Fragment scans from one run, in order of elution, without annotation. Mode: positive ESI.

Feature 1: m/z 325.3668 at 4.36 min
221.1453   1.00
281.1885   0.80
161.1013   0.66
255.0692   0.66
265.0370   0.57
263.1926   0.55
111.0789   0.53
297.0013   0.52
121.8479   0.48
173.0915   0.48
213.0298   0.48
141.0788   0.47
323.1225   0.47
137.0558   0.46
205.1220   0.46
253.1632   0.46
273.0744   0.46
286.1578   0.45

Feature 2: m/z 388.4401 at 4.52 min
149.0220   1.00
217.0821   0.67
191.0754   0.62
223.0555   0.59
167.0332   0.49
169.0966   0.44
178.0840   0.41
386.2418   0.40
137.0331   0.39
205.1959   0.39
305.1589   0.38
344.0693   0.38
362.1814   0.38
189.1716   0.36
215.1168   0.36
344.4052   0.36
96.0506   0.35
159.0745   0.34

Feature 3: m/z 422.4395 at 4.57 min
341.2063   1.00
255.1251   0.72
342.2177   0.60
419.2397   0.60
420.2383   0.57
293.1288   0.52
223.9961   0.45
249.0968   0.39
269.1313   0.38
153.1290   0.34
183.0464   0.34
389.2257   0.34
405.2487   0.33
306.2031   0.32
342.2678   0.32
336.0287   0.32
343.1923   0.32
360.2387   0.32

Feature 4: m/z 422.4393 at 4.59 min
420.2454   1.00
342.2200   0.76
341.2089   0.66
293.1357   0.56
271.1293   0.54
274.1565   0.46
294.1498   0.45
419.2574   0.45
361.2385   0.44
295.1574   0.41
343.2205   0.36
401.3294   0.35
288.1378   0.32
233.0788   0.31
256.1196   0.31
284.2069   0.31
191.0979   0.30
258.1359   0.29

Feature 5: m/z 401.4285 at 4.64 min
301.2171   1.00
201.0833   0.92
252.1696   0.89
176.1495   0.88
302.2189   0.88
190.1670   0.82
163.1455   0.80
399.1273   0.79
167.0700   0.77
151.0758   0.73
147.1233   0.71
320.2343   0.71
161.1369   0.70
399.2131   0.70
167.1445   0.68
381.2141   0.68
383.2251   0.68
399.3146   0.68

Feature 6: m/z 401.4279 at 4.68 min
282.0818   1.00
399.2210   0.94
161.1017   0.89
257.1498   0.88
237.1166   0.82
302.2261   0.82
313.1536   0.82
365.1844   0.82
191.0688   0.79
199.9556   0.79
221.1080   0.77
217.1155   0.76
255.2137   0.76
263.1660   0.74
303.1965   0.73
326.2042   0.73
137.0297   0.71
295.2127   0.71

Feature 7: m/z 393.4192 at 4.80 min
303.1198   1.00
391.2120   0.66
323.1389   0.34
172.9846   0.27
195.1006   0.26
201.0941   0.26
361.1955   0.26
391.1503   0.25
334.9467   0.25
174.0618   0.23
365.7509   0.23
183.1195   0.23
377.1228   0.22
199.1658   0.21
229.1112   0.21
174.0276   0.21
353.2764   0.21
289.0983   0.20

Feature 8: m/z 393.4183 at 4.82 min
391.2072   1.00
303.1177   0.69
155.0833   0.49
315.1864   0.46
250.9568   0.35
363.2784   0.34
325.0590   0.33
227.0293   0.32
201.1673   0.30
358.2337   0.30
270.2168   0.29
304.1266   0.29
359.2217   0.29
207.0365   0.28
321.2358   0.28
360.2247   0.28
144.1057   0.27
169.1001   0.27

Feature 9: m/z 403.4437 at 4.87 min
401.2311   1.00
288.2397   0.16
386.2987   0.15
145.0864   0.14
211.0628   0.13
283.1853   0.11
334.6955   0.11
179.0900   0.10
225.1384   0.10
226.9481   0.10
181.0978   0.09
384.6752   0.09
375.1861   0.09
105.0687   0.09
323.1353   0.09
124.0827   0.08
184.1223   0.08
185.0901   0.08

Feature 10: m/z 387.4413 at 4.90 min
309.2008   1.00
385.2285   0.49
299.1394   0.19
369.2398   0.19
312.9632   0.18
301.1488   0.18
267.0697   0.17
187.0794   0.16
354.8897   0.16
132.0886   0.15
278.2088   0.15
385.8115   0.15
293.1752   0.15
371.2354   0.14
155.1054   0.14
290.1648   0.13
353.2463   0.13
163.1458   0.13

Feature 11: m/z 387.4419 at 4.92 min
309.2043   1.00
310.2024   0.22
385.2342   0.16
369.2416   0.14
188.1178   0.12
277.1516   0.12
264.2069   0.12
166.1004   0.12
165.0524   0.11
225.1596   0.11
362.1796   0.11
253.9535   0.11
313.2276   0.11
307.1832   0.10
349.0898   0.10
353.2767   0.10
372.1330   0.10
174.0961   0.10

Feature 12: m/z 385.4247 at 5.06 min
309.2049   1.00
383.2197   0.62
207.0982   0.39
295.1913   0.33
339.2139   0.26
137.0905   0.20
310.2282   0.20
131.0871   0.19
310.2023   0.18
249.1318   0.18
256.2003   0.17
284.1477   0.17
296.1883   0.17
229.0714   0.17
265.1146   0.17
223.1404   0.17
137.0649   0.16
323.2076   0.16

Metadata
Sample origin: Cyanobacteria
MS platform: maXis
Preparation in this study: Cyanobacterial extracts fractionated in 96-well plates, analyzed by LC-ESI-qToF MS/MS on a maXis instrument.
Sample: method: LC-ESI-qToF MS/MS, maXis
Dataset: Cyanobacteria
Accession: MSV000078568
